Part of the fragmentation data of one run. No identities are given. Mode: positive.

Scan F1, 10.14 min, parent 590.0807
99.0854 (422), 108.0913 (516), 117.0968 (578), 157.1256 (427), 175.1371 (543), 313.2010 (533), 389.2510 (807), 438.2928 (476), 447.2950 (973), 496.3330 (409), 505.3373 (762), 563.3742 (656), 587.5513 (999), 588.5488 (415)

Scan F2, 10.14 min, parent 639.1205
108.0905 (523), 115.0800 (434), 117.0957 (999), 157.1261 (445), 175.1368 (679), 233.1777 (554), 347.2092 (399), 389.2548 (451), 405.2506 (399), 447.2963 (665), 505.3363 (638), 563.3772 (428), 635.6707 (467), 637.4382 (409)

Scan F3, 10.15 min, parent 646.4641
117.0956 (891), 175.1370 (580), 380.2501 (506), 388.2473 (614), 389.2520 (756), 405.2492 (501), 409.2690 (632), 417.2674 (767), 438.2920 (625), 446.2871 (862), 447.2949 (999), 475.3081 (637), 504.3292 (578), 505.3330 (560)

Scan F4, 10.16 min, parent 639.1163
87.0500 (433), 108.0905 (663), 117.0958 (999), 157.1247 (577), 175.1375 (664), 389.2545 (905), 419.2626 (466), 424.2760 (402), 447.2954 (996), 505.3376 (904), 563.3799 (576), 621.4178 (726), 637.1859 (470), 637.4312 (426)

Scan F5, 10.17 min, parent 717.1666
87.0494 (339), 99.0857 (532), 115.0800 (358), 117.0955 (999), 133.0906 (320), 157.1263 (380), 175.1376 (640), 177.1178 (443), 233.1808 (352), 381.2411 (328), 389.2524 (404), 447.2975 (520), 621.4183 (344), 709.4662 (339)

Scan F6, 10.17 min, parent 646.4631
117.0962 (752), 175.1369 (538), 380.2474 (569), 388.2492 (578), 389.2525 (668), 405.2495 (447), 409.2703 (575), 417.2688 (591), 438.2911 (507), 446.2893 (673), 447.2943 (999), 475.3105 (531), 504.3303 (441), 505.3367 (527)

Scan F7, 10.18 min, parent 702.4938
99.0853 (606), 115.0790 (405), 117.0954 (999), 133.0901 (419), 157.1273 (541), 175.1370 (669), 361.2217 (412), 419.2632 (461), 447.2964 (423), 593.3849 (460), 695.4605 (404), 699.4770 (583), 699.7224 (430), 699.9788 (489)

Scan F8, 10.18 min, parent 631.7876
117.0960 (869), 175.1379 (625), 380.2505 (653), 389.2537 (877), 395.2549 (899), 409.2680 (655), 419.2657 (741), 424.2755 (782), 438.2934 (622), 447.2941 (969), 453.2975 (999), 467.3105 (619), 477.3024 (600), 482.3174 (607)

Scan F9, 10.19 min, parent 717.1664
87.0496 (539), 99.0856 (586), 117.0957 (999), 133.0913 (473), 157.1265 (524), 175.1375 (927), 389.2508 (627), 447.2927 (712), 491.3181 (399), 505.3359 (588), 563.3762 (510), 621.4171 (610), 679.4631 (561), 702.1369 (402)

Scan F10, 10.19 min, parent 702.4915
87.0495 (561), 115.0799 (631), 117.0949 (999), 133.0895 (628), 157.1260 (673), 175.1372 (953), 389.2521 (598), 447.2933 (455), 453.2957 (478), 505.3377 (530), 651.4281 (438), 699.4806 (784), 699.7216 (536), 699.9780 (610)

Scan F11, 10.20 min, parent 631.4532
117.0953 (835), 351.2289 (590), 366.2315 (572), 380.2485 (626), 389.2534 (817), 395.2542 (833), 409.2698 (742), 419.2636 (781), 424.2769 (999), 438.2894 (760), 447.2962 (809), 453.2968 (770), 467.3122 (637), 505.3365 (662)

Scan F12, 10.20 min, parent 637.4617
117.0958 (410), 175.1368 (313), 380.2476 (310), 389.2556 (507), 424.2749 (349), 447.2949 (583), 505.3373 (539), 563.3782 (414), 621.4186 (504), 634.4287 (393), 634.9153 (547), 635.1694 (999), 635.4202 (960), 635.6675 (321)

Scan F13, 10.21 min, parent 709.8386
117.0955 (999), 175.1369 (639), 396.2433 (538), 409.2700 (565), 447.2928 (625), 454.2854 (683), 483.3033 (548), 512.3315 (656), 653.4417 (768), 653.7747 (949), 654.1079 (534), 687.4646 (577), 687.7975 (805), 707.4675 (570)

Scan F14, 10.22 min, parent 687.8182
87.0492 (417), 117.0949 (760), 137.1116 (311), 157.1256 (337), 175.1366 (633), 447.2949 (389), 453.2953 (312), 477.3039 (329), 668.4504 (390), 684.7205 (474), 684.9645 (916), 685.2133 (999), 685.4631 (984), 685.7155 (533)

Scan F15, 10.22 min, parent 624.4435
87.0487 (34), 108.0908 (50), 115.0805 (34), 117.0958 (52), 175.1371 (58), 389.2524 (31), 447.2957 (41), 477.9919 (37), 505.3362 (41), 540.0054 (99), 558.0190 (51), 563.3768 (37), 621.4183 (57), 622.0294 (999)

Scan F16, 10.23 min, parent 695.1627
117.0953 (999), 133.0910 (556), 175.1370 (678), 403.2539 (628), 432.2743 (695), 433.2778 (464), 447.2932 (673), 461.2918 (826), 490.3135 (561), 548.3574 (457), 638.7653 (798), 639.1011 (859), 692.7900 (494), 693.4601 (846)

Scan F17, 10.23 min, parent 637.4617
117.0960 (505), 389.2521 (552), 419.2650 (388), 424.2752 (344), 447.2967 (728), 505.3360 (566), 563.3800 (460), 593.3893 (326), 621.4188 (487), 634.4244 (376), 634.9199 (604), 635.1682 (999), 635.4180 (679), 635.6712 (420)

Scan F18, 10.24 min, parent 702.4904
99.0859 (518), 117.0954 (999), 175.1370 (793), 389.2528 (603), 447.2943 (745), 461.2934 (535), 505.3361 (685), 519.3367 (574), 563.3793 (687), 621.4216 (581), 679.4640 (581), 699.4734 (513), 699.7230 (558), 699.9693 (642)

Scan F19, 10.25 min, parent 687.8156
108.0908 (453), 115.0801 (384), 117.0964 (981), 157.1257 (497), 175.1381 (695), 389.2531 (482), 447.2954 (614), 505.3348 (405), 563.3750 (422), 679.4652 (490), 684.7220 (540), 684.9683 (671), 685.2151 (999), 685.4655 (675)

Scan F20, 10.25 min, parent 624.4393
117.0947 (45), 175.1365 (51), 375.2374 (30), 389.2555 (54), 433.2808 (39), 447.2985 (60), 477.9901 (33), 505.3348 (44), 540.0079 (97), 549.3594 (30), 558.0186 (43), 563.3777 (37), 621.4222 (94), 622.0302 (999)

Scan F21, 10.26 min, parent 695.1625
117.0953 (948), 133.0904 (587), 175.1376 (813), 380.2469 (583), 389.2533 (596), 403.2503 (617), 409.2713 (582), 432.2732 (999), 447.2961 (718), 461.2928 (821), 490.3148 (777), 505.3348 (651), 519.3356 (763), 693.4549 (596)

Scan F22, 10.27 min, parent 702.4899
115.0802 (585), 117.0949 (721), 389.2534 (864), 432.2750 (763), 438.2908 (684), 447.2955 (999), 461.2918 (612), 505.3362 (794), 563.3807 (850), 621.4208 (674), 679.4636 (604), 699.4725 (664), 699.7245 (932), 699.9762 (862)

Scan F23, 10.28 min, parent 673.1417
87.0491 (346), 99.0849 (385), 108.0910 (363), 115.0811 (311), 117.0960 (700), 157.1266 (316), 175.1376 (492), 233.1796 (350), 389.2509 (393), 447.2932 (415), 505.3358 (416), 563.3785 (387), 621.4140 (349), 671.4409 (999)

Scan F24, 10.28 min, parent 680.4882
117.0957 (999), 175.1371 (726), 380.2499 (666), 381.2379 (593), 389.2544 (854), 409.2698 (619), 410.2588 (599), 438.2886 (676), 439.2819 (768), 439.7823 (579), 447.2968 (981), 468.3033 (788), 497.3241 (784), 505.3344 (827)

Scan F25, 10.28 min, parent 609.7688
87.0485 (312), 99.0860 (344), 108.0911 (583), 115.0796 (356), 117.0954 (868), 157.1272 (581), 166.1327 (321), 175.1367 (729), 233.1789 (320), 313.2041 (358), 389.2514 (850), 447.2928 (999), 505.3372 (570), 563.3804 (625)

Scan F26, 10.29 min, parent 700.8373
117.0965 (192), 389.2516 (131), 403.2521 (115), 447.2947 (143), 461.2917 (138), 490.3132 (108), 505.3370 (162), 563.3780 (124), 679.4608 (128), 697.1281 (713), 697.4640 (999), 697.7993 (685), 698.1349 (308), 698.4692 (135)

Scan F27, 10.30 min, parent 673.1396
99.0859 (454), 108.0905 (436), 115.0798 (436), 117.0951 (803), 175.1380 (614), 233.1789 (445), 389.2553 (756), 405.2484 (425), 446.2906 (523), 447.2943 (875), 505.3365 (774), 563.3756 (407), 621.4181 (701), 671.4425 (999)

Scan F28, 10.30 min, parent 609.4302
108.0901 (568), 115.0788 (402), 117.0949 (741), 157.1255 (472), 175.1373 (665), 186.1277 (337), 233.1798 (439), 313.2025 (372), 331.2109 (442), 389.2519 (847), 438.2899 (308), 447.2961 (999), 505.3353 (781), 563.3768 (559)

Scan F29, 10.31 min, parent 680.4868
117.0955 (813), 175.1370 (622), 380.2490 (591), 389.2548 (666), 391.2350 (608), 409.2685 (564), 410.2598 (877), 438.2888 (807), 439.2827 (999), 447.2929 (759), 467.3119 (634), 468.3013 (933), 497.3231 (850), 505.3345 (669)

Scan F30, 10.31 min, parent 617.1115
117.0953 (581), 175.1367 (647), 313.2018 (530), 373.2422 (679), 375.2379 (547), 380.2512 (833), 389.2535 (999), 402.2621 (571), 402.7652 (501), 409.2692 (927), 431.2801 (734), 433.2795 (713), 447.2926 (713), 460.3027 (700)

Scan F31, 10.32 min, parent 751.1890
99.0850 (614), 108.0913 (508), 115.0810 (553), 117.0957 (999), 133.0906 (476), 157.1272 (538), 175.1379 (990), 186.1282 (445), 389.2479 (538), 447.2840 (674), 702.4770 (540), 709.4769 (505), 736.5026 (522), 749.5256 (819)

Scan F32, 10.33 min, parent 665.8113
117.0951 (512), 388.2465 (393), 389.2558 (413), 405.2491 (365), 409.2686 (356), 417.2679 (460), 446.2878 (499), 447.2957 (420), 467.3123 (347), 475.3077 (363), 662.9490 (664), 663.1996 (999), 663.4495 (863), 663.6955 (388)

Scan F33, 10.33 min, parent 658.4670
87.0489 (831), 99.0851 (503), 108.0912 (711), 115.0800 (739), 117.0953 (846), 157.1261 (853), 175.1364 (999), 233.1766 (587), 389.2555 (922), 405.2484 (536), 447.2957 (974), 505.3357 (605), 563.3781 (761), 621.4223 (713)

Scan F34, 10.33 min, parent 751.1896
87.0493 (599), 99.0854 (667), 115.0788 (563), 117.0954 (999), 133.0907 (607), 157.1267 (628), 175.1362 (887), 389.2513 (650), 447.2933 (743), 563.3752 (613), 621.4156 (607), 736.1681 (658), 736.4901 (599), 749.5231 (625)

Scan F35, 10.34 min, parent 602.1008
117.0960 (480), 313.2023 (389), 351.2289 (440), 380.2499 (696), 389.2531 (886), 409.2700 (999), 409.7718 (393), 438.2905 (849), 438.7928 (434), 447.2949 (958), 467.3120 (798), 467.8126 (390), 496.3330 (480), 505.3355 (591)

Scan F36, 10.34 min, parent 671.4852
117.0951 (792), 389.2507 (768), 409.2697 (492), 417.2674 (469), 438.2896 (481), 446.2872 (564), 447.2947 (999), 463.2884 (449), 475.3091 (650), 505.3356 (556), 563.3773 (550), 621.4177 (677), 668.1173 (742), 668.4469 (942)

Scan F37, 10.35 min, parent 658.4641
87.0491 (528), 108.0907 (750), 117.0952 (990), 157.1272 (663), 175.1362 (829), 389.2535 (885), 424.2738 (529), 438.2881 (483), 447.2955 (824), 482.3155 (482), 505.3357 (999), 563.3770 (637), 621.4199 (672), 651.4289 (513)

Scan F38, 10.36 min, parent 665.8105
117.0953 (456), 388.2462 (412), 389.2522 (488), 409.2698 (450), 417.2681 (496), 438.2902 (430), 446.2876 (492), 447.2943 (556), 475.3087 (395), 504.3306 (364), 662.9492 (596), 663.1997 (887), 663.4481 (999), 663.7000 (456)

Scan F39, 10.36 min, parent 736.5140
99.0852 (466), 108.0910 (481), 117.0954 (999), 157.1280 (549), 175.1374 (609), 419.2630 (447), 424.2700 (419), 447.2961 (426), 477.3027 (467), 497.3197 (408), 563.3797 (435), 679.4653 (421), 687.7975 (404), 732.7458 (487)

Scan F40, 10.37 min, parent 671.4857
117.0962 (653), 175.1372 (515), 380.2475 (448), 389.2516 (653), 409.2715 (445), 417.2671 (500), 446.2873 (662), 447.2962 (718), 505.3364 (705), 621.4192 (483), 667.7763 (488), 668.1141 (999), 668.4511 (914), 668.7833 (485)

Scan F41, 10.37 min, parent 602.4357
117.0954 (437), 157.1073 (391), 175.1371 (461), 313.2027 (399), 380.2483 (694), 389.2537 (839), 409.2702 (870), 409.7708 (503), 438.2916 (889), 447.2945 (999), 467.3140 (601), 467.8124 (381), 496.3350 (481), 505.3369 (471)

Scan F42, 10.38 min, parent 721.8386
87.0500 (321), 99.0852 (634), 115.0797 (541), 117.0948 (999), 133.0910 (332), 157.1264 (462), 175.1377 (537), 233.1759 (365), 446.2894 (508), 672.7892 (324), 673.1232 (377), 709.4699 (333), 719.2231 (366), 719.4843 (384)

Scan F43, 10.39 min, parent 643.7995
87.0496 (448), 108.0905 (559), 115.0796 (568), 117.0945 (999), 137.1110 (389), 157.1268 (378), 175.1370 (860), 233.1790 (375), 389.2558 (590), 447.2942 (520), 505.3375 (387), 640.9376 (530), 641.1872 (708), 641.4396 (632)

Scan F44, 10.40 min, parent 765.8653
117.0960 (128), 175.1353 (113), 389.2505 (97), 447.2938 (96), 679.4638 (98), 706.8083 (173), 707.1499 (185), 707.4792 (140), 736.1649 (171), 736.4976 (136), 736.8326 (138), 737.5035 (119), 750.8409 (123), 764.1951 (999)

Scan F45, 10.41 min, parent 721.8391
99.0848 (595), 115.0790 (820), 117.0960 (985), 157.1258 (820), 175.1371 (700), 177.1194 (548), 389.2538 (585), 419.2649 (555), 439.2812 (555), 447.2909 (999), 475.3036 (658), 505.3347 (536), 563.3781 (604), 621.4203 (633)

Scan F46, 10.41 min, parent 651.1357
117.0956 (672), 366.2328 (593), 389.2546 (639), 395.2532 (777), 409.2685 (708), 424.2736 (788), 438.2902 (786), 447.2931 (762), 453.2977 (999), 467.3106 (641), 477.3050 (548), 482.3170 (972), 511.3374 (683), 649.4256 (868)

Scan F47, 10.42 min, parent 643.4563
99.0856 (515), 108.0906 (776), 117.0952 (999), 157.1263 (789), 175.1367 (564), 233.1785 (457), 389.2523 (933), 447.2929 (846), 505.3323 (649), 563.3771 (451), 621.4220 (515), 640.9368 (490), 641.1843 (989), 641.4347 (596)

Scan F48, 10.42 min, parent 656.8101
117.0952 (559), 389.2574 (609), 395.2544 (566), 409.2709 (485), 419.2644 (494), 424.2748 (554), 438.2918 (659), 447.2949 (999), 453.2943 (602), 505.3345 (730), 563.3755 (627), 621.4193 (731), 653.4426 (488), 653.7772 (496)

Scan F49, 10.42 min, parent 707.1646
87.0494 (638), 108.0910 (794), 115.0803 (747), 117.0955 (840), 157.1239 (848), 175.1370 (999), 233.1769 (721), 389.2516 (751), 419.2665 (879), 447.2948 (728), 477.3035 (756), 505.3320 (617), 651.4312 (672), 705.5010 (973)

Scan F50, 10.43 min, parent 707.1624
87.0489 (524), 99.0848 (520), 115.0797 (508), 117.0953 (999), 157.1273 (605), 175.1362 (715), 233.1801 (532), 419.2621 (484), 424.2766 (576), 447.2927 (553), 453.2957 (696), 505.3385 (541), 679.4620 (514), 705.4958 (823)

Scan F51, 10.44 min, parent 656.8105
117.0955 (550), 366.2306 (447), 389.2538 (689), 419.2666 (543), 424.2769 (469), 447.2928 (799), 453.2952 (561), 477.3055 (425), 505.3370 (535), 563.3782 (599), 621.4139 (584), 651.4291 (691), 653.4362 (999), 653.7729 (473)

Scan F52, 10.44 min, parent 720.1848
117.0951 (221), 175.1367 (233), 409.2702 (155), 447.2952 (242), 461.2936 (164), 490.3126 (181), 505.3380 (201), 621.4175 (165), 679.4628 (189), 716.4780 (835), 716.8137 (999), 717.1445 (857), 717.4835 (317), 717.8148 (214)

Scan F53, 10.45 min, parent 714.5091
117.0953 (724), 133.0903 (443), 389.2521 (448), 403.2526 (644), 409.2706 (454), 432.2729 (603), 447.2946 (441), 461.2929 (529), 490.3128 (451), 658.1154 (778), 658.4471 (999), 658.7831 (655), 692.4682 (547), 710.9823 (499)

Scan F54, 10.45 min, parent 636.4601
117.0948 (999), 373.2414 (707), 375.2383 (570), 380.2475 (643), 389.2525 (595), 402.2616 (891), 409.2722 (816), 431.2820 (971), 433.2795 (754), 438.2915 (710), 447.2945 (905), 460.3038 (785), 467.3118 (576), 489.3205 (662)

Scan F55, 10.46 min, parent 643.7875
117.0962 (693), 380.2493 (562), 389.2552 (607), 402.2630 (587), 431.2869 (677), 433.2789 (587), 447.2955 (815), 505.3375 (665), 563.3796 (620), 621.4219 (673), 640.9359 (740), 641.1870 (999), 641.4379 (927), 641.6865 (591)

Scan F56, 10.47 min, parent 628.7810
87.0483 (495), 108.0909 (999), 115.0799 (481), 117.0951 (874), 137.1113 (550), 157.1278 (632), 175.1373 (842), 389.2565 (700), 438.2903 (474), 447.2965 (905), 467.3164 (790), 505.3383 (828), 563.3773 (720), 621.4134 (510)

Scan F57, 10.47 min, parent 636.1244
117.0952 (676), 373.2429 (705), 380.2481 (670), 389.2522 (699), 402.2650 (999), 409.2718 (840), 431.2832 (935), 433.2803 (721), 438.2902 (939), 447.2950 (726), 460.3044 (939), 467.3121 (622), 489.3241 (657), 505.3359 (586)

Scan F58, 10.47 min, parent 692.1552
87.0487 (418), 99.0854 (338), 115.0810 (447), 117.0951 (488), 157.1239 (411), 175.1373 (555), 233.1768 (380), 447.2948 (639), 505.3395 (394), 688.4681 (725), 688.7169 (778), 688.9684 (999), 689.2170 (643), 689.4703 (405)

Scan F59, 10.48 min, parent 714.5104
117.0959 (412), 377.2175 (377), 432.2735 (428), 438.2914 (361), 447.2946 (351), 461.2923 (448), 490.3177 (399), 519.3351 (422), 658.1171 (380), 692.1384 (762), 692.4697 (999), 692.8085 (543), 710.9764 (397), 712.4766 (394)

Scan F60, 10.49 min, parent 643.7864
117.0958 (509), 389.2520 (434), 431.2815 (530), 433.2771 (508), 447.2947 (749), 505.3348 (642), 563.3775 (570), 607.4068 (400), 621.4173 (626), 640.9371 (771), 641.1860 (976), 641.4401 (999), 641.9223 (691), 642.1754 (793)

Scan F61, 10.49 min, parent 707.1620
117.0952 (829), 380.2476 (677), 381.2405 (641), 389.2522 (930), 438.2900 (706), 439.2819 (999), 447.2916 (741), 468.3014 (904), 497.3209 (698), 505.3347 (892), 526.3398 (635), 563.3754 (624), 621.4180 (842), 679.4633 (653)

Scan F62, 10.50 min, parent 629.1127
108.0908 (451), 117.0957 (738), 175.1371 (700), 380.2494 (461), 389.2524 (902), 409.2724 (532), 438.2920 (583), 447.2953 (999), 448.2990 (452), 467.3092 (432), 505.3354 (817), 563.3760 (754), 621.4204 (569), 627.4128 (609)

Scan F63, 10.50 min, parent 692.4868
99.0859 (423), 117.0941 (677), 175.1357 (548), 388.2440 (461), 389.2498 (576), 446.2861 (604), 447.2942 (999), 475.3089 (520), 505.3383 (705), 563.3771 (611), 621.4217 (524), 679.4601 (500), 688.9668 (955), 689.2169 (520)

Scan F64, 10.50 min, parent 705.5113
117.0957 (285), 389.2525 (286), 410.2599 (272), 447.2954 (248), 497.3230 (251), 505.3341 (252), 526.3453 (214), 563.3808 (268), 621.4197 (266), 679.4597 (296), 701.8026 (611), 702.1373 (999), 702.4698 (833), 702.8055 (322)

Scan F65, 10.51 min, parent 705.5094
117.0953 (297), 175.1372 (298), 389.2523 (256), 410.2607 (255), 439.2817 (340), 447.2910 (387), 497.3215 (333), 505.3354 (315), 526.3409 (301), 563.3744 (363), 701.8010 (680), 702.1362 (999), 702.4686 (855), 702.8061 (309)

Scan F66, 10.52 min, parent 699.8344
381.2405 (801), 409.2701 (998), 410.2596 (726), 438.2888 (795), 439.2797 (869), 447.2915 (894), 468.3013 (999), 497.3188 (899), 526.3442 (736), 643.4353 (815), 643.7722 (713), 677.4566 (948), 677.7944 (936), 697.4610 (782)

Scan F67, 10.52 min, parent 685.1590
117.0945 (845), 388.2452 (886), 389.2529 (991), 409.2672 (782), 417.2643 (958), 438.2902 (665), 446.2870 (882), 447.2966 (939), 467.3085 (933), 475.3064 (999), 496.3304 (720), 504.3311 (931), 505.3339 (889), 533.3494 (733)

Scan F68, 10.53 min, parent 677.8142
99.0851 (217), 108.0903 (229), 117.0952 (486), 157.1265 (246), 175.1379 (277), 233.1788 (222), 389.2554 (259), 447.2925 (311), 505.3367 (236), 621.4169 (186), 674.9445 (646), 675.1923 (814), 675.4449 (999), 675.6932 (357)

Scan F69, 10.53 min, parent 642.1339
117.0953 (768), 373.2411 (617), 375.2366 (730), 389.2530 (643), 409.2682 (637), 431.2840 (619), 447.2953 (999), 467.3060 (594), 505.3322 (936), 549.3646 (591), 563.3725 (639), 621.4189 (841), 639.0979 (575), 639.4395 (561)

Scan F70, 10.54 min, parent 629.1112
117.0954 (433), 175.1355 (352), 380.2469 (348), 389.2518 (727), 409.2670 (555), 438.2903 (600), 447.2923 (999), 467.3103 (604), 496.3310 (456), 505.3332 (877), 563.3763 (681), 621.4187 (654)

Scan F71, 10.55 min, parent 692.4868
117.0951 (662), 389.2520 (760), 409.2668 (645), 417.2661 (639), 438.2897 (584), 446.2880 (691), 447.2931 (712), 475.3091 (698), 504.3279 (768), 505.3371 (824), 563.3771 (816), 621.4181 (917), 679.4622 (999), 688.9641 (948)

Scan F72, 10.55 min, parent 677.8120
108.0896 (624), 117.0952 (542), 157.1262 (409), 175.1370 (532), 389.2502 (537), 453.2979 (435), 482.3188 (488), 505.3372 (488), 563.3771 (528), 621.4163 (465), 674.9442 (697), 675.1987 (999), 675.4435 (960), 675.6981 (438)

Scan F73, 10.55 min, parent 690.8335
117.0955 (490), 389.2526 (474), 446.2880 (557), 447.2924 (615), 467.3087 (467), 475.3073 (464), 505.3343 (600), 679.4623 (490), 687.4588 (999), 687.7982 (579), 688.4663 (868), 688.7159 (969), 688.9658 (969), 689.2155 (540)

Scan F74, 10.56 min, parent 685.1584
117.0948 (546), 380.2482 (633), 388.2471 (579), 389.2535 (809), 409.2711 (893), 417.2642 (999), 438.2888 (653), 446.2867 (790), 447.2924 (681), 463.2844 (551), 467.3112 (555), 475.3052 (884), 504.3258 (707), 505.3335 (588)

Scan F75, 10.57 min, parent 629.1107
380.2488 (528), 389.2537 (796), 409.2707 (615), 438.2913 (668), 447.2955 (999), 467.3096 (658), 496.3314 (532), 505.3351 (749), 563.3761 (695), 621.4190 (857)

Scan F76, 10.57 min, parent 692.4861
117.0954 (740), 388.2486 (772), 389.2512 (654), 417.2679 (770), 446.2876 (640), 447.2935 (999), 504.3299 (710), 505.3351 (721), 563.3782 (600), 621.4159 (659), 679.4601 (648), 688.9652 (870), 689.2159 (587), 689.4599 (579)

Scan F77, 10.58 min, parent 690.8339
389.2519 (310), 446.2887 (331), 447.2949 (392), 475.3078 (395), 505.3361 (358), 621.4170 (365), 687.1262 (512), 687.4622 (902), 687.7977 (670), 688.1274 (289), 688.4634 (999), 688.7152 (872), 688.9658 (830), 689.2161 (573)

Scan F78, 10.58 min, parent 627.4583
175.1372 (274), 331.2126 (282), 380.2475 (460), 389.2518 (923), 409.2681 (557), 438.2911 (685), 447.2954 (999), 467.3116 (489), 467.8137 (380), 496.3319 (441), 505.3351 (779), 563.3770 (781), 621.4164 (628), 622.4249 (347)

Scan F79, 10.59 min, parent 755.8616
99.0859 (571), 117.0947 (603), 175.1373 (571), 425.2686 (520), 438.2891 (567), 453.2924 (621), 563.3817 (517), 621.4222 (539), 677.4615 (718), 677.7907 (633), 678.1287 (579), 706.8117 (547), 737.5005 (681), 741.1743 (999)

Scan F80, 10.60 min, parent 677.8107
117.0959 (776), 389.2536 (711), 409.2695 (693), 419.2648 (652), 424.2744 (768), 438.2883 (634), 447.2939 (901), 453.2972 (736), 505.3353 (918), 563.3779 (750), 621.4181 (728), 651.4277 (706), 675.1924 (999), 675.4450 (837)

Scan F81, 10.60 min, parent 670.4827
117.0952 (540), 366.2345 (524), 380.2488 (577), 389.2518 (607), 395.2539 (626), 409.2700 (744), 419.2612 (658), 424.2740 (999), 438.2904 (724), 447.2964 (570), 453.2966 (608), 467.3095 (667), 482.3143 (828), 511.3356 (557)

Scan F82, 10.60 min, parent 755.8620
157.1240 (659), 175.1354 (554), 409.2691 (885), 447.2938 (763), 483.3050 (694), 512.8273 (608), 541.3497 (582), 563.3746 (819), 677.4626 (913), 677.7997 (951), 679.4619 (763), 737.5041 (719), 740.8364 (608), 741.1719 (999)

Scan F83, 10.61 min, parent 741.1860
175.1367 (999), 233.1779 (730), 417.2713 (706), 504.3316 (883), 505.3323 (714), 511.3362 (738), 563.3741 (708), 677.4639 (703), 677.7925 (822), 692.4655 (773), 709.4711 (760), 726.4941 (698), 737.5012 (931), 739.5020 (990)

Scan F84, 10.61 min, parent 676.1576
117.0966 (684), 380.2491 (621), 389.2531 (873), 419.2666 (769), 424.2768 (999), 447.2943 (954), 453.2935 (914), 482.3177 (678), 505.3363 (934), 563.3801 (647), 621.4201 (707), 651.4305 (658), 673.1252 (691), 673.4508 (922)

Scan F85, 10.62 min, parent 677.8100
117.0956 (687), 175.1375 (684), 389.2516 (774), 395.2535 (740), 419.2644 (765), 424.2788 (999), 438.2889 (714), 447.2930 (984), 453.2959 (773), 505.3363 (769), 563.3749 (754), 621.4191 (866), 675.1965 (975), 675.4493 (799)

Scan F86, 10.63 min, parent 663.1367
108.0897 (883), 117.0955 (850), 175.1365 (781), 375.2383 (516), 380.2492 (496), 389.2527 (875), 409.2691 (739), 431.2802 (638), 447.2934 (827), 467.3059 (513), 491.3204 (528), 505.3360 (999), 563.3784 (678), 621.4210 (584)

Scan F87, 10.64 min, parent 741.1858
99.0836 (597), 117.0963 (999), 157.1260 (659), 389.2531 (623), 409.2698 (784), 438.2910 (648), 447.2942 (783), 467.3069 (694), 519.3331 (865), 563.3765 (836), 621.4197 (639), 726.4875 (570), 737.5019 (859), 739.4895 (703)

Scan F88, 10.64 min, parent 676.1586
117.0958 (662), 389.2545 (774), 419.2614 (779), 424.2741 (747), 447.2932 (847), 453.2938 (708), 482.3181 (866), 496.3331 (599), 505.3375 (714), 563.3749 (999), 621.4233 (772), 651.4325 (641), 673.1235 (752), 673.4468 (650)

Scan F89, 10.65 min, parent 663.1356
117.0957 (868), 175.1364 (655), 380.2473 (635), 389.2527 (651), 402.2646 (609), 431.2835 (881), 433.2783 (831), 447.2927 (931), 460.3047 (682), 491.3210 (679), 505.3342 (999), 563.3765 (918), 607.4015 (614), 621.4196 (816)

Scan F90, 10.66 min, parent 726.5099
87.0500 (637), 99.0874 (602), 117.0960 (681), 157.1278 (676), 380.2498 (604), 389.2519 (637), 409.2686 (747), 439.2845 (566), 447.2978 (999), 468.2992 (576), 505.3354 (663), 677.4610 (699), 677.8005 (950), 723.4835 (714)

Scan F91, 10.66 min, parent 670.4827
395.2547 (421), 409.2728 (406), 419.2643 (388), 424.2745 (591), 438.2901 (393), 482.3163 (385), 511.3386 (375), 648.1141 (501), 648.4425 (661), 667.4430 (444), 667.6915 (999), 667.9432 (608), 668.1927 (597), 668.4444 (370)

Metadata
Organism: Mus musculus
Mass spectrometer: impact
Preparation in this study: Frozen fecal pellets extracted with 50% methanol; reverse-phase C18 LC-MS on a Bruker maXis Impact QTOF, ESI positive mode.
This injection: health: Chagas disease (infected); treatment: Trypanosoma cruzi infection (CL+Luc); infection phase: post; method: LC-MS C18 positive ESI, maXis Impact; latitude and longitude as deposited: 32.84 N, 117.26 W; time: day 24 post-infection; extract: 50% methanol; material: feces
Tags: Chagas, fecal, Trypanosoma cruzi
Repository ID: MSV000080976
